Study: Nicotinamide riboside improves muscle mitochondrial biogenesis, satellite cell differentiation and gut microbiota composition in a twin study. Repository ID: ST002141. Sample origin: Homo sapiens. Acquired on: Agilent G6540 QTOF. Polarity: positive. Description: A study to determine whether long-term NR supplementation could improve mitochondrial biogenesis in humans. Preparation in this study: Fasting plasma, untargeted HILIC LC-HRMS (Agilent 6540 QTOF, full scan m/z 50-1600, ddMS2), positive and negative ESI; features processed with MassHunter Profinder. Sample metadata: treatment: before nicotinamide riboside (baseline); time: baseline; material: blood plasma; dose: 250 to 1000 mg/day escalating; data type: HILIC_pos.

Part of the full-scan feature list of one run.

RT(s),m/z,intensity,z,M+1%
266,299.138,4.4e2,-,-
266,365.345,3.8e2,-,-
266,380.258,3.8e2,-,-
266,156.113,8.5e2,-,-
266,333.298,5.1e2,-,-
266,111.055,4.1e2,-,-
267,122.054,8.7e2,-,-
267,615.489,4.2e2,-,-
267,256.174,4.0e2,-,-
268,80.947,8.0e2,-,-
268,169.134,3.9e2,-,-
268,213.142,3.9e2,-,-
268,145.076,3.7e2,-,-
268,129.102,1.1e3,-,-
268,59.060,8.8e2,-,-
268,363.309,6.0e2,-,-
268,185.165,4.9e2,-,-
268,59.072,3.9e2,-,-
269,312.327,1.0e3,-,-
269,251.186,6.1e2,-,-
269,224.175,4.4e2,-,-
269,435.322,4.1e2,-,-
269,131.163,3.9e2,-,-
269,659.515,3.8e2,-,-
269,210.160,6.4e2,-,-
270,263.139,1.1e3,-,-
270,237.172,8.6e2,-,-
270,628.501,5.9e2,-,-
270,173.080,3.8e2,-,-
271,392.287,5.5e2,-,-
271,202.120,1.4e3,-,-
271,197.129,5.4e2,-,-
272,408.181,5.2e2,-,-
272,453.399,4.7e2,-,-
272,354.339,4.2e2,-,-
273,537.535,1.1e3,-,-
273,395.356,7.7e2,-,-
273,243.207,5.4e2,-,-
273,391.284,1.5e3,-,-
273,794.547,8.9e2,1,52
273,644.399,8.8e2,-,-
273,308.294,8.0e2,-,-
273,394.164,7.3e2,-,-
273,469.434,5.4e2,-,-
273,209.139,5.2e2,-,-
273,196.146,5.1e2,-,-
273,176.139,3.9e2,-,-
273,114.091,3.7e2,-,-
274,295.213,5.1e2,-,-
274,282.277,4.7e2,-,-
274,391.340,4.0e2,-,-
274,222.112,7.8e2,-,-
274,381.340,6.0e2,-,-
274,243.134,5.3e2,-,-
274,90.935,4.6e2,-,-
274,312.160,4.2e2,-,-
274,116.070,3.8e2,-,-
275,212.143,1.1e3,-,-
275,223.154,7.8e2,-,-
275,378.324,6.0e2,-,-
275,199.180,4.1e2,-,-
276,333.299,6.6e2,-,-
276,162.127,5.4e2,-,-
276,285.299,5.0e2,-,-
276,142.096,1.0e3,-,-
276,408.176,5.4e2,-,-
276,213.196,4.9e2,-,-
276,234.221,4.1e2,-,-
276,251.156,4.0e2,-,-
277,224.129,1.2e3,-,-
277,239.149,9.7e2,-,-
277,193.142,6.2e2,-,-
277,571.456,5.8e2,-,-
277,211.143,4.5e2,-,-
277,158.153,3.8e2,-,-
277,257.222,3.8e2,-,-
277,237.169,7.9e2,-,-
277,430.162,5.6e2,-,-
277,435.322,4.1e2,-,-
278,359.124,8.7e2,-,-
278,130.050,6.8e2,-,-
278,538.535,6.1e2,-,-
278,175.143,5.2e2,-,-
279,158.068,1.2e3,-,-
279,208.133,7.0e2,-,-
279,180.049,5.9e2,-,-
279,358.093,5.0e2,-,-
279,351.329,4.9e2,-,-
279,708.495,4.5e2,-,-
279,336.314,8.4e2,-,-
279,199.130,6.8e2,-,-
279,265.114,5.6e2,-,-
279,702.529,5.3e2,-,-
279,115.086,5.2e2,-,-
279,615.485,4.6e2,-,-
280,382.380,9.6e2,-,-
280,241.155,8.2e2,-,-
280,139.054,4.9e2,-,-
280,145.099,7.9e2,-,-
280,109.076,6.6e2,-,-
280,251.183,6.5e2,-,-
280,242.222,5.9e2,-,-
282,250.177,8.4e2,-,-
282,261.129,4.3e2,-,-
282,360.323,4.3e2,-,-
282,453.398,4.2e2,-,-
282,1008.801,1.5e3,-,-
282,940.818,1.1e3,-,-
282,1111.785,9.1e2,-,-
282,1485.210,6.9e2,-,-
283,443.332,1.1e3,1,47
283,1552.697,9.0e2,-,-
283,907.823,9.0e2,1,48
283,941.312,5.6e2,-,-
283,1044.803,4.1e2,-,-
283,1213.769,3.7e2,-,-
284,1518.702,2.2e3,-,-
284,304.100,1.3e3,-,-
284,399.305,1.1e3,1,32
284,413.323,7.1e2,-,-
284,736.855,5.7e2,-,-
284,1553.207,4.4e2,-,-
284,65.769,4.2e2,-,-
284,355.281,1.2e3,-,-
284,1077.285,6.8e2,-,-
284,872.825,6.8e2,-,-
284,1247.256,6.3e2,-,-
284,473.343,4.7e2,-,-
285,132.003,2.1e3,-,-
285,1484.709,1.1e3,-,-
285,54.924,6.2e2,-,-
285,1248.757,4.8e2,-,-
285,575.410,4.7e2,-,-
285,804.842,8.4e2,-,-
285,429.317,7.7e2,-,-
285,1009.300,6.6e2,-,-
285,1451.222,6.3e2,2,111
285,385.292,6.0e2,-,-
285,1587.188,5.2e2,2,147
285,102.229,4.2e2,-,-
286,140.068,1.6e3,-,-
286,65.603,5.7e2,-,-
286,1349.239,5.1e2,2,82
286,1281.253,4.9e2,-,-
287,1416.722,1.3e3,1,22
287,1315.243,7.5e2,2,99
287,1316.752,5.5e2,-,-
287,976.802,5.1e2,-,-
287,1076.788,1.3e3,1,28
287,1144.776,1.3e3,-,-
287,1043.288,8.0e2,2,126
287,1417.220,6.5e2,-,-
287,369.295,6.1e2,-,-
287,1383.228,6.1e2,2,136
287,1145.278,6.1e2,-,-
287,457.348,5.9e2,-,-
287,975.306,5.0e2,-,-
287,273.167,4.5e2,-,-
288,217.103,1.8e3,-,-
288,1280.749,1.3e3,1,26
288,1348.737,1.2e3,-,-
288,1212.764,1.2e3,-,-
288,1179.271,6.8e2,2,146
288,1213.264,6.3e2,-,-
288,1519.202,5.8e2,2,104
288,450.319,4.8e2,-,-
288,217.105,1.5e3,-,-
288,559.513,5.4e2,-,-
288,256.174,5.3e2,-,-
288,215.126,3.9e2,-,-
288,1112.785,3.8e2,-,-
289,1356.740,5.2e2,-,-
289,1424.718,4.0e2,-,-
290,526.431,1.8e3,1,40
290,1152.771,6.0e2,-,-
290,259.151,5.6e2,-,-
290,1508.679,4.8e2,-,-
290,1236.726,4.8e2,-,-
290,174.122,4.4e2,-,-
290,1241.735,3.8e2,-,-
290,760.815,7.2e2,-,-
290,1016.797,7.1e2,-,-
290,1168.739,5.9e2,-,-
290,295.211,5.8e2,-,-
290,948.815,5.3e2,-,-
290,193.141,5.2e2,-,-
290,123.055,5.2e2,-,-
290,255.098,5.2e2,-,-
290,744.849,5.0e2,-,-
290,1372.700,5.0e2,-,-
290,1440.688,4.4e2,-,-
290,966.779,4.4e2,-,-
290,1262.738,4.1e2,-,-
290,227.155,3.7e2,-,-
291,173.078,2.1e3,-,-
291,540.447,1.1e3,-,-
291,896.791,1.0e3,-,-
291,540.888,9.4e2,-,-
291,828.809,8.9e2,-,-
291,336.310,7.2e2,-,-
291,964.782,6.3e2,-,-
291,1084.783,5.8e2,-,-
291,1168.749,5.4e2,-,-
291,880.821,5.3e2,-,-
291,409.369,5.1e2,-,-
291,136.112,4.8e2,-,-
291,1304.724,4.6e2,-,-
291,512.415,1.4e3,-,-
291,380.337,1.2e3,-,-
291,692.833,1.1e3,-,-
291,310.310,1.0e3,-,-
291,676.863,6.6e2,-,-
291,406.326,6.4e2,-,-
291,1032.768,6.2e2,-,-
291,694.830,5.6e2,-,-
291,703.868,4.9e2,-,-
291,210.159,4.7e2,-,-
292,608.874,1.5e3,-,-
292,360.324,9.3e2,-,-
292,624.845,8.9e2,-,-
292,1100.752,6.0e2,-,-
292,114.056,6.0e2,-,-
292,157.171,4.5e2,-,-
293,422.882,5.0e2,-,-
293,453.397,4.9e2,-,-
293,628.494,4.4e2,-,-
293,289.292,4.1e2,-,-
293,194.022,1.4e3,-,-
293,133.032,1.2e3,-,-
293,614.483,1.1e3,1,40
293,556.858,1.0e3,-,-
293,465.972,7.7e2,-,-
293,227.175,6.8e2,-,-
293,397.984,6.5e2,-,-
293,533.958,6.3e2,-,-
293,450.317,5.8e2,-,-
293,669.930,5.5e2,-,-
293,122.095,4.7e2,-,-
294,182.079,1.9e3,-,-
294,329.997,1.3e3,-,-
294,230.158,8.0e2,-,-
294,601.945,6.6e2,-,-
294,322.286,4.3e2,-,-
294,311.313,3.9e2,-,-
294,157.134,3.7e2,-,-
295,488.872,1.1e3,-,-
295,896.800,7.2e2,-,-
295,209.136,5.4e2,-,-
295,559.517,5.3e2,-,-
295,228.197,5.2e2,-,-
295,109.076,4.7e2,-,-
295,144.102,1.1e3,-,-
295,658.511,5.6e2,-,-
295,762.814,5.3e2,-,-
296,420.884,1.1e3,-,-
296,760.822,9.3e2,-,-
296,377.326,8.8e2,-,-
296,600.467,7.3e2,1,49
296,309.227,4.9e2,-,-
296,685.432,4.8e2,-,-
296,145.985,4.1e2,-,-
296,452.394,1.6e3,-,-
296,103.955,1.6e3,-,-
296,352.897,1.1e3,-,-
296,222.112,1.0e3,-,-
296,363.311,4.2e2,-,-
297,225.132,4.9e2,-,-
297,354.894,4.1e2,-,-
298,130.159,2.2e3,-,-
298,216.923,1.9e3,-,-
298,139.122,1.0e3,-,-
298,284.910,6.6e2,-,-
298,435.319,5.4e2,-,-
298,273.166,3.9e2,-,-
298,218.920,7.9e2,-,-
298,199.131,6.1e2,-,-
298,157.133,5.7e2,-,-
298,513.418,5.1e2,-,-
299,105.954,1.1e3,-,-
299,266.222,5.9e2,-,-
299,193.143,5.9e2,-,-
299,286.909,5.1e2,-,-
299,414.269,5.0e2,-,-
299,490.867,4.5e2,-,-
299,265.962,4.4e2,-,-
299,281.197,4.1e2,-,-
299,333.299,3.9e2,-,-
299,160.097,1.8e3,-,-
299,439.382,8.8e2,-,-
299,923.004,6.4e2,-,-
299,383.394,4.7e2,-,-
299,125.031,4.6e2,-,-
299,122.054,4.6e2,-,-
299,478.841,4.3e2,-,-
300,250.178,1.4e3,-,-
300,468.389,1.4e3,1,37
300,707.492,7.2e2,-,-
300,628.497,4.0e2,-,-
301,316.319,8.8e2,-,-
301,339.345,8.4e2,-,-
301,226.160,7.5e2,-,-
301,384.347,5.0e2,-,-
301,203.063,4.1e2,-,-
301,175.107,4.6e2,-,-
302,570.457,1.7e3,-,-
302,237.168,7.8e2,-,-
302,308.293,6.1e2,-,-
302,195.187,5.6e2,-,-
302,172.105,3.9e2,-,-
302,560.963,3.7e2,-,-
302,270.959,1.3e3,-,-
302,326.993,1.1e3,-,-
302,364.341,9.8e2,-,-
302,470.995,6.7e2,-,-
302,156.112,5.3e2,-,-
302,497.425,5.1e2,-,-
302,276.197,4.0e2,-,-
303,783.028,2.1e3,-,-
303,259.005,2.1e3,-,-
303,178.087,1.8e3,-,-
303,280.988,1.6e3,-,-
303,89.060,4.2e2,-,-
303,840.984,4.2e2,-,-
303,244.192,4.0e2,-,-
304,348.974,1.6e3,-,-
304,538.984,8.2e2,-,-
304,111.091,6.1e2,-,-
304,336.310,5.3e2,-,-
304,460.971,5.1e2,-,-
304,227.154,4.7e2,-,-
304,382.379,1.2e3,-,-
304,225.129,6.5e2,-,-
304,644.494,4.6e2,-,-
305,180.049,1.6e3,-,-
305,350.326,1.4e3,-,-
305,281.193,4.7e2,-,-
305,128.080,3.9e2,-,-
306,430.918,8.3e2,-,-
306,158.068,7.9e2,-,-
306,378.325,4.9e2,-,-
306,679.511,3.8e2,-,-
306,111.055,3.7e2,-,-
306,143.118,7.3e2,-,-
306,114.055,5.0e2,-,-
306,218.920,4.2e2,-,-
307,216.923,8.3e2,-,-
307,284.910,8.0e2,-,-
307,150.112,7.2e2,-,-
307,265.115,5.5e2,-,-
307,170.128,4.5e2,-,-
307,664.456,4.0e2,-,-
307,140.068,1.7e3,-,-
307,55.054,1.1e3,-,-
307,386.123,3.8e2,-,-
307,416.144,3.8e2,-,-
308,60.080,1.5e3,-,-
308,241.155,1.4e3,-,-
308,228.020,8.5e2,-,-
308,103.039,7.6e2,-,-
308,204.133,6.1e2,-,-
308,537.535,5.7e2,-,-
308,200.068,5.2e2,-,-
308,425.366,4.7e2,-,-
309,430.158,2.2e3,-,-
309,296.009,1.5e3,-,-
309,154.026,1.5e3,-,-
309,297.078,1.1e3,-,-
309,215.138,7.6e2,-,-
309,199.128,6.3e2,-,-
309,599.232,6.1e2,-,-
309,359.123,1.9e3,1,30
309,217.992,7.2e2,-,-
309,663.449,6.8e2,-,-
310,125.107,1.6e3,-,-
310,160.108,1.1e3,-,-
310,483.408,1.0e3,-,-
310,59.060,5.3e2,-,-
310,527.434,7.1e2,-,-
311,168.123,1.1e3,-,-
311,226.159,6.9e2,-,-
312,362.923,4.9e2,-,-
312,244.192,3.7e2,-,-
312,265.116,6.0e2,-,-
312,383.391,5.0e2,-,-
312,702.532,4.8e2,-,-
313,336.315,5.7e2,-,-
313,197.131,3.9e2,-,-
313,395.356,8.0e2,-,-
313,243.288,5.8e2,-,-
313,316.321,5.0e2,-,-
313,923.015,4.7e2,-,-
313,242.221,4.2e2,-,-
314,308.295,8.1e2,-,-
314,384.349,5.9e2,-,-
314,115.085,4.4e2,-,-
314,169.097,4.0e2,-,-
315,174.123,1.0e3,-,-
315,89.060,4.5e2,-,-
315,585.474,3.7e2,-,-
315,205.068,2.1e3,-,-
